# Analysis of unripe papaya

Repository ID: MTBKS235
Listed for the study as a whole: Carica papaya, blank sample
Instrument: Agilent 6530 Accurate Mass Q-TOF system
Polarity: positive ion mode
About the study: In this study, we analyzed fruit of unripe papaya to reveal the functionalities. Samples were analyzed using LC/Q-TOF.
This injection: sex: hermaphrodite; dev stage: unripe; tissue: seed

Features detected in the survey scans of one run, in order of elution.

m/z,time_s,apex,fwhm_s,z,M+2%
140.955,426,1.2e3,20,-,-
223.985,427,1.2e3,4,-,-
175.975,427,1.3e3,21,-,-
182.979,429,1.7e3,7,-,-
182.975,429,1.7e3,2,-,-
232.978,433,1.3e3,8,-,-
153.031,434,1.2e3,3,-,-
116.052,435,1.2e3,11,-,-
232.977,435,1.4e3,2,-,-
182.977,436,1.6e3,6,-,-
158.000,437,1.8e3,31,-,-
128.022,440,1.4e3,3,-,-
182.978,442,1.8e3,2,-,-
232.978,442,1.2e3,4,-,-
152.035,442,1.4e3,1,-,-
223.987,443,1.4e3,13,-,-
149.043,443,1.4e3,14,-,-
182.975,445,1.6e3,5,-,-
175.975,450,1.4e3,20,-,-
129.021,451,1.4e3,9,-,-
223.984,453,1.2e3,2,-,-
232.979,454,1.3e3,12,-,-
223.986,456,1.4e3,3,-,-
128.024,456,1.7e3,8,-,-
185.064,457,1.2e3,3,-,-
182.974,458,1.5e3,2,-,-
129.019,460,1.3e3,4,-,-
223.985,461,1.3e3,3,-,-
182.978,461,1.6e3,5,-,-
153.032,462,1.2e3,14,-,-
158.001,462,1.8e3,19,-,-
133.066,462,1.3e3,24,-,-
128.024,463,1.4e3,8,-,-
152.036,464,1.5e3,27,-,-
129.024,465,1.3e3,3,-,-
129.020,467,1.2e3,7,-,-
111.009,467,2.8e3,247,-,-
128.949,467,1.3e3,1,-,-
182.977,470,2.0e3,5,-,-
128.024,471,1.6e3,19,-,-
